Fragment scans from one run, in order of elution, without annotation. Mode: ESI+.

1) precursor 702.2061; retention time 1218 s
low abundance [below 10%]: m/z 355.069 313.271 263.238 239.237 169.026 123.117 109.101 95.085 85.101 81.070
less abundant [10-50%]: m/z 576.506 574.491 573.486
abundant [above 50% of base peak]: m/z 575.502

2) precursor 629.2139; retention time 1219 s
less abundant [10-50%]: m/z 446.121 445.122 373.099 372.102 359.029 357.069 356.072 299.063 297.083 285.009 281.052 267.001 225.044 223.064 91.057
abundant [above 50% of base peak]: m/z 371.102 355.071 73.047

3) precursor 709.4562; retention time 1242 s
low abundance [below 10%]: m/z 595.467 95.085
less abundant [10-50%]: m/z 707.464 599.501 598.485 597.486 577.511 576.515 575.505
abundant [above 50% of base peak]: m/z 134.982

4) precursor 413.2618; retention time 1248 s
low abundance [below 10%]: m/z 64.977
less abundant [10-50%]: m/z 301.142
abundant [above 50% of base peak]: m/z 413.267

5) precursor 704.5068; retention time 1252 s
low abundance [below 10%]: m/z 577.512 313.274 263.237 239.237 169.025 134.982 121.100 109.101 95.086 81.070 71.086 69.070 67.053 57.070
less abundant [10-50%]: m/z 576.507 574.489 573.488
abundant [above 50% of base peak]: m/z 575.503

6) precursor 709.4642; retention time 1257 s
low abundance [below 10%]: m/z 601.517 595.477 453.236 109.102 95.085
less abundant [10-50%]: m/z 707.460 599.501 598.492 597.485 577.510 576.508 575.503 81.069
abundant [above 50% of base peak]: m/z 134.982

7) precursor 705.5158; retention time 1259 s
low abundance [below 10%]: m/z 597.484 577.513 573.490 313.275 239.237 169.027 109.101 95.086 93.070 85.102 81.070 71.086 69.071 57.070
less abundant [10-50%]: m/z 576.507 574.490 134.982
abundant [above 50% of base peak]: m/z 575.504

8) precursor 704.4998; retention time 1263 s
low abundance [below 10%]: m/z 595.470 574.491 263.238 169.026 134.983 123.118 109.101 95.085 93.070 81.070 71.086 69.070 67.055 57.070
less abundant [10-50%]: m/z 577.510 576.507 573.489
abundant [above 50% of base peak]: m/z 575.504

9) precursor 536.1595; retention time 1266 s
less abundant [10-50%]: m/z 536.166 521.138 520.138 505.106 504.109 415.037 344.977 300.063 282.052 167.056 91.057
abundant [above 50% of base peak]: m/z 519.139 503.108 299.062 281.051 149.045 147.066 73.047

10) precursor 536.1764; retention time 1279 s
less abundant [10-50%]: m/z 521.136 520.140 519.139 505.106 504.109 415.037 344.976 301.059 300.063 282.052 167.056 91.058
abundant [above 50% of base peak]: m/z 503.108 299.062 281.051 149.045 147.066 73.047

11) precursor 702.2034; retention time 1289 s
less abundant [10-50%]: m/z 576.507 573.488 446.121 429.089 373.099 372.102 359.028 356.070 341.018 299.062 297.082 281.052
abundant [above 50% of base peak]: m/z 575.505 445.120 371.102 355.070 223.064 73.047

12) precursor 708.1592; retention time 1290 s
low abundance [below 10%]: m/z 598.487 597.487 577.510 575.504 573.489 448.123 447.116 374.098 373.099 372.101 358.067 357.070 223.066 95.086 73.047
less abundant [10-50%]: m/z 576.506 134.982
abundant [above 50% of base peak]: m/z 708.169

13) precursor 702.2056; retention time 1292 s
less abundant [10-50%]: m/z 575.503 446.121 429.089 372.103 359.029 357.069 356.071 341.018 299.063 285.010 281.052 266.999 149.045 73.047
abundant [above 50% of base peak]: m/z 445.120 371.102 355.071 223.064

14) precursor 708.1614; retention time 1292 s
low abundance [below 10%]: m/z 597.486 576.506 448.116 447.121 375.096 374.100 373.101 372.102 359.067 358.069 357.068 356.072 225.061 224.065 223.064 134.982 73.047
abundant [above 50% of base peak]: m/z 708.169

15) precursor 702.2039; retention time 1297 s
less abundant [10-50%]: m/z 576.507 573.488 446.122 445.120 429.089 373.101 372.102 359.029 357.067 356.071 299.063 297.084 281.051 223.064 73.047
abundant [above 50% of base peak]: m/z 575.504 371.103 355.070

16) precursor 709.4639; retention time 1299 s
low abundance [below 10%]: m/z 599.502 595.469 57.070
less abundant [10-50%]: m/z 707.461 598.489 597.484 577.510 576.508 575.502 95.085
abundant [above 50% of base peak]: m/z 707.169 134.982

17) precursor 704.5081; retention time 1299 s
low abundance [below 10%]: m/z 577.511 574.494 445.120 372.103 359.028 357.067 356.070 223.064 169.026 134.982 95.086 81.070
less abundant [10-50%]: m/z 576.507 573.487 371.102 355.069 73.046
abundant [above 50% of base peak]: m/z 575.503

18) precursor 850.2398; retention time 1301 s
less abundant [10-50%]: m/z 850.250 446.119 445.120 430.088 429.089 373.099 372.101 359.028 357.068 356.070 341.018 299.061 297.082 281.052 223.064 73.047
abundant [above 50% of base peak]: m/z 371.101 355.070

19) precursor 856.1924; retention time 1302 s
less abundant [10-50%]: m/z 854.247 447.120 431.089 372.103 358.068
abundant [above 50% of base peak]: m/z 853.254 441.297 373.104 371.104 357.069 356.071 355.069

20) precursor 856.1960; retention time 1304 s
low abundance [below 10%]: m/z 854.251 853.245 819.216 447.123 441.297 374.100 373.101 372.104 371.099 361.028 358.069 357.066 356.070 355.069 225.063 223.063 73.047
abundant [above 50% of base peak]: m/z 856.205

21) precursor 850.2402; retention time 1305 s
less abundant [10-50%]: m/z 850.250 446.121 445.121 430.090 429.090 373.099 372.103 359.029 357.068 356.071 341.018 299.062 297.083 281.051 223.064 73.047
abundant [above 50% of base peak]: m/z 371.102 355.071

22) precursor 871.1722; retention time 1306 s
less abundant [10-50%]: m/z 534.258 533.258
abundant [above 50% of base peak]: m/z 871.180 594.278 593.276 592.271

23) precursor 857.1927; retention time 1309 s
low abundance [below 10%]: m/z 854.240 447.124 441.297 374.098 373.101 372.104 358.065 357.067 356.072 355.070 73.047
abundant [above 50% of base peak]: m/z 857.204 855.204

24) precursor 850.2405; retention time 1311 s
less abundant [10-50%]: m/z 850.248 446.122 445.120 430.090 429.088 373.100 372.102 359.029 357.067 356.071 341.018 299.062 297.082 281.051 223.064 73.047
abundant [above 50% of base peak]: m/z 371.101 355.070

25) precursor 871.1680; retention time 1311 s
less abundant [10-50%]: m/z 594.281 592.265 533.256
abundant [above 50% of base peak]: m/z 871.174 593.276

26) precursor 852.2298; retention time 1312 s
less abundant [10-50%]: m/z 850.249 446.120 445.121 430.090 429.089 373.100 372.102 359.029 357.068 356.071 341.018 299.062 297.083 281.051 223.064 73.047
abundant [above 50% of base peak]: m/z 371.101 355.070

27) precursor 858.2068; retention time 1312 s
low abundance [below 10%]: m/z 441.299
abundant [above 50% of base peak]: m/z 858.199 856.204 855.203

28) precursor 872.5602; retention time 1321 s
low abundance [below 10%]: m/z 534.262
less abundant [10-50%]: m/z 594.282 592.267 533.255
abundant [above 50% of base peak]: m/z 593.275

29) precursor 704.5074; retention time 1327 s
low abundance [below 10%]: m/z 577.509 574.490 313.278 263.237 239.237 169.026 134.982 123.118 109.101 97.101 95.085 81.070 79.053 71.085 67.054
less abundant [10-50%]: m/z 576.507 573.486
abundant [above 50% of base peak]: m/z 575.503

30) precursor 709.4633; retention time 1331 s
low abundance [below 10%]: m/z 595.469 573.485 81.069
less abundant [10-50%]: m/z 707.459 599.501 598.489 597.484 577.512 576.506 575.503 109.101 67.054
abundant [above 50% of base peak]: m/z 134.982

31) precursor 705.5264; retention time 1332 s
low abundance [below 10%]: m/z 597.485 573.487 263.237 169.027 123.116 109.102 97.100 95.086 85.101 81.070 71.085 67.055 57.070
less abundant [10-50%]: m/z 577.509 576.506 574.487 134.982
abundant [above 50% of base peak]: m/z 575.502

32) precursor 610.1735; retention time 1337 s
less abundant [10-50%]: m/z 577.127 418.995 357.069 356.071 299.062 297.082 285.009 281.050 267.000 239.095 223.064 221.085 167.056 149.045 147.066 91.058
abundant [above 50% of base peak]: m/z 355.070 73.047

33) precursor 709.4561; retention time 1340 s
low abundance [below 10%]: m/z 453.239
less abundant [10-50%]: m/z 707.461 598.488 597.490 577.511 576.505 575.505 95.085
abundant [above 50% of base peak]: m/z 134.982

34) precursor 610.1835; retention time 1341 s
low abundance [below 10%]: m/z 418.996 167.055
less abundant [10-50%]: m/z 577.125 400.984 357.069 356.071 299.063 285.009 281.052 266.999 239.095 221.085 149.045 147.066 91.057
abundant [above 50% of base peak]: m/z 610.183 355.070 73.047

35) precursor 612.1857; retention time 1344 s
less abundant [10-50%]: m/z 612.182 418.995 357.069 356.070 300.064 299.063 285.010 281.051 267.000 239.095 221.085 167.056 149.045 147.066 91.058
abundant [above 50% of base peak]: m/z 610.184 355.070 73.047

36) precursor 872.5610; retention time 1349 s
less abundant [10-50%]: m/z 594.278 592.270 533.252
abundant [above 50% of base peak]: m/z 593.274

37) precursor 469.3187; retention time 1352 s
abundant [above 50% of base peak]: m/z 64.978

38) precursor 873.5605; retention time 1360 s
low abundance [below 10%]: m/z 595.282 534.259
less abundant [10-50%]: m/z 594.278 593.276 592.269 533.253
abundant [above 50% of base peak]: m/z 871.570

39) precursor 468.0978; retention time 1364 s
low abundance [below 10%]: m/z 468.443
less abundant [10-50%]: m/z 468.104
abundant [above 50% of base peak]: m/z 467.102

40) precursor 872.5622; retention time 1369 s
low abundance [below 10%]: m/z 731.459 534.259
less abundant [10-50%]: m/z 594.279 592.267 533.256
abundant [above 50% of base peak]: m/z 872.575 593.274

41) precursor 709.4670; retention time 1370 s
low abundance [below 10%]: m/z 599.504 598.493 595.469 577.506 576.505 109.100 81.070
less abundant [10-50%]: m/z 707.461 597.485 575.504
abundant [above 50% of base peak]: m/z 709.477 134.982

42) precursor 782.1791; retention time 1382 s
low abundance [below 10%]: m/z 374.098 373.102 358.068 357.066 356.071 184.075 73.046
abundant [above 50% of base peak]: m/z 782.186

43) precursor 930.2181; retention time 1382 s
low abundance [below 10%]: m/z 447.118 446.117 445.122 430.089 358.070
less abundant [10-50%]: m/z 928.272 927.269 431.091 373.100 372.103 371.101 357.068 356.073 355.071
abundant [above 50% of base peak]: m/z 930.222

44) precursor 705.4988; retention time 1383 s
low abundance [below 10%]: m/z 597.487 577.511 574.493 573.488 239.239 169.026 123.117 109.101 95.086 85.102 83.085 81.069 71.086 57.070
less abundant [10-50%]: m/z 576.508 134.982
abundant [above 50% of base peak]: m/z 575.503

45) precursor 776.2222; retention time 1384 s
less abundant [10-50%]: m/z 776.230 503.107 446.122 445.121 429.089 372.102 359.029 357.068 356.071 341.018 299.062 297.083 281.051 223.064 149.045 73.047
abundant [above 50% of base peak]: m/z 371.102 355.070

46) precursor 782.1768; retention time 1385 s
low abundance [below 10%]: m/z 780.228 779.231 506.105 448.119 447.119 446.122 374.099 373.100 372.103 371.100 359.067 358.069 357.068 356.071 355.070 223.064 73.047
abundant [above 50% of base peak]: m/z 782.188

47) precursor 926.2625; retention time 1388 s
less abundant [10-50%]: m/z 926.266 924.271 445.120 431.088 430.089 429.088 373.100 372.103 359.030 357.068 356.071 341.018 299.063 297.083 281.051 223.064
abundant [above 50% of base peak]: m/z 371.102 355.070

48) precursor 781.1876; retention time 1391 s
low abundance [below 10%]: m/z 779.229 778.229 505.109 447.118 431.087 374.101 373.100 372.103 371.102 358.066 357.068 356.071 355.070 301.061 223.064 149.046 73.047
abundant [above 50% of base peak]: m/z 781.187

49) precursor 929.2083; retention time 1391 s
less abundant [10-50%]: m/z 926.272 447.120 446.123 445.122 431.087 430.089 429.089 374.100 359.027 358.071 223.065
abundant [above 50% of base peak]: m/z 927.269 373.100 372.102 371.101 357.069 356.070 355.071

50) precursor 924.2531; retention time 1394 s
low abundance [below 10%]: m/z 73.047
less abundant [10-50%]: m/z 446.119 445.120 431.088 430.090 429.088 373.099 372.102 359.028 357.069 356.071 341.018 299.062 297.082 281.051 223.064
abundant [above 50% of base peak]: m/z 371.101 355.070

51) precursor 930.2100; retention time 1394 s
low abundance [below 10%]: m/z 447.117 446.127 432.089 431.088 374.107 372.104 359.029 358.071 356.070 223.063
less abundant [10-50%]: m/z 928.268 927.268 373.101 371.101 357.069 355.070
abundant [above 50% of base peak]: m/z 930.223

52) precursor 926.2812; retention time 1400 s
less abundant [10-50%]: m/z 926.269 924.266 445.120 431.087 430.089 373.102 372.103 359.029 357.070 356.071 341.018 299.062 297.083 281.051 223.064
abundant [above 50% of base peak]: m/z 429.090 371.102 355.070

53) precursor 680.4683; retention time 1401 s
low abundance [below 10%]: m/z 609.395
less abundant [10-50%]: m/z 665.465 664.456 608.395 607.392 552.332 551.329 496.270 495.266
abundant [above 50% of base peak]: m/z 663.453

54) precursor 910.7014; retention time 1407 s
low abundance [below 10%]: m/z 470.333 449.356 448.351 329.173 307.191 168.038 150.027 141.164 99.116 85.102 71.085
less abundant [10-50%]: m/z 447.348 167.034 149.024
abundant [above 50% of base peak]: m/z 469.330

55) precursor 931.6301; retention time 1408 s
low abundance [below 10%]: m/z 929.228 469.331
less abundant [10-50%]: m/z 487.305 486.306
abundant [above 50% of base peak]: m/z 485.303

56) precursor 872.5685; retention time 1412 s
low abundance [below 10%]: m/z 469.334
less abundant [10-50%]: m/z 594.278 592.268 533.253
abundant [above 50% of base peak]: m/z 872.573 593.276

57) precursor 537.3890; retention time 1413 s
low abundance [below 10%]: m/z 471.337 470.331
less abundant [10-50%]: m/z 469.329
abundant [above 50% of base peak]: m/z 537.395

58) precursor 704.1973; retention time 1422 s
low abundance [below 10%]: m/z 577.512 574.491 313.274 263.237 239.239 169.026 134.983 109.102 95.085 85.101 83.086 81.070 71.086 69.071 57.070
less abundant [10-50%]: m/z 576.506 573.488
abundant [above 50% of base peak]: m/z 575.504

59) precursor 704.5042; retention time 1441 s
low abundance [below 10%]: m/z 574.491 313.273 239.237 169.026 134.982 123.117 109.101 95.085 85.101 83.085 81.070 71.086 67.054 57.070
less abundant [10-50%]: m/z 577.512 576.507 573.486
abundant [above 50% of base peak]: m/z 575.503

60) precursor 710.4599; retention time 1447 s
low abundance [below 10%]: m/z 601.521
less abundant [10-50%]: m/z 708.465 707.454 599.497 598.487 597.481 576.508 575.503 95.086
abundant [above 50% of base peak]: m/z 134.982

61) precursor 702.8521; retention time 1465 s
low abundance [below 10%]: m/z 702.861 634.878 499.907 432.921 431.916 294.940 228.956 227.956
less abundant [10-50%]: m/z 566.889 498.900 362.927 158.964 90.977
abundant [above 50% of base peak]: m/z 430.914 226.952

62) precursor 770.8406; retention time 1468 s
low abundance [below 10%]: m/z 770.849 702.864 635.880 567.898 499.907 431.915 294.939 288.923 227.956
less abundant [10-50%]: m/z 634.877 566.889 498.902 430.914 362.927 158.964 90.977
abundant [above 50% of base peak]: m/z 226.952

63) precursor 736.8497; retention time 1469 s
low abundance [below 10%]: m/z 602.855 566.889 534.871 498.905 398.897 330.911 294.938 288.922 262.924
less abundant [10-50%]: m/z 430.915 362.927 158.965 90.977
abundant [above 50% of base peak]: m/z 226.952

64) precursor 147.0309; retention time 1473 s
low abundance [below 10%]: m/z 142.026 134.011 90.988 88.993 78.997
less abundant [10-50%]: m/z 123.965 121.966 106.005 100.999 99.003 82.988 80.993 64.978 64.927 62.982 62.929 60.987
abundant [above 50% of base peak]: m/z 124.015

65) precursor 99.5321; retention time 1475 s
less abundant [10-50%]: m/z 79.018 70.012 59.930 57.935 55.934
abundant [above 50% of base peak]: m/z 97.029 88.023 56.965

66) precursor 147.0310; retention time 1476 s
low abundance [below 10%]: m/z 142.025 134.010 123.964 97.008 90.988 82.989 78.997 64.978 62.982
less abundant [10-50%]: m/z 121.966 106.004 100.999 99.003 80.992 64.927 62.929 60.987
abundant [above 50% of base peak]: m/z 124.015

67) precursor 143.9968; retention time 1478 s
less abundant [10-50%]: m/z 122.019 121.966 106.004 104.008 100.999 99.003 97.007 88.993 82.988 80.993 78.997 64.978 64.927 62.982 60.986 56.942
abundant [above 50% of base peak]: m/z 124.015 62.929

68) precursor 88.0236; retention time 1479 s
low abundance [below 10%]: m/z 84.002 74.998 71.940 54.938
less abundant [10-50%]: m/z 72.937
abundant [above 50% of base peak]: m/z 57.935 55.934

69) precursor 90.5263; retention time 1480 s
low abundance [below 10%]: m/z 88.004 84.003 81.938 80.034 77.999 74.997 74.937 71.029 65.993 61.928 56.965
less abundant [10-50%]: m/z 87.004 72.937 59.930 55.934
abundant [above 50% of base peak]: m/z 57.935

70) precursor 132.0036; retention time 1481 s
low abundance [below 10%]: m/z 126.967 61.928 60.987
less abundant [10-50%]: m/z 118.968 117.960 116.972 115.964 107.013 106.015 99.004 98.007 89.002 80.993 78.998 59.930
abundant [above 50% of base peak]: m/z 97.010 88.004 57.935

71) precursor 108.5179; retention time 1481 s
low abundance [below 10%]: m/z 101.949 86.007 84.003 81.937 74.997 71.940
less abundant [10-50%]: m/z 106.015 99.948 96.009 90.948 78.999 77.999 72.937 55.934
abundant [above 50% of base peak]: m/z 97.010 88.004 87.004 57.935

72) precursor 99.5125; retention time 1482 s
low abundance [below 10%]: m/z 97.009 90.949 89.002 87.005 77.017 74.976 72.937 68.012 61.008 59.930 59.006 55.934
less abundant [10-50%]: m/z 97.029 79.018 70.013 57.935
abundant [above 50% of base peak]: m/z 88.023 56.965

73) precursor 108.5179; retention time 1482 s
low abundance [below 10%]: m/z 105.015 95.011 86.006 81.937 74.998 71.940
less abundant [10-50%]: m/z 106.015 99.948 96.009 90.948 78.999 77.999 72.937 55.934
abundant [above 50% of base peak]: m/z 97.010 88.004 87.004 57.935

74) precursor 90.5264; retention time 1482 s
low abundance [below 10%]: m/z 89.003 88.005 84.003 81.937 80.034 74.998 74.937 71.941 71.028 63.928 61.928 60.930 54.938
less abundant [10-50%]: m/z 87.004 72.937 59.930 55.934
abundant [above 50% of base peak]: m/z 57.935

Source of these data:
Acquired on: impact II
Study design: Comparison of full-scan, data-dependent and data-independent acquisition modes in untargeted LC-MS metabolomics. A standard mixture of 134 endogenous metabolites and a human urine sample were analysed at high and low amounts. These runs are reversed-phase positive mode DDA.
Sample: dose: Low concentration; material: standard mixture of 134 endogenous metabolites; method: reversed-phase, positive mode; run type: standard
Dataset: MetaboLights MTBLS1572 - GNPS Comparison of Full-Scan, Data-Dependent, and Data-Independent Acquisition Modes in Liquid Chromatography-Mass Spectrometry Based Untargeted Metabolomics.
Repository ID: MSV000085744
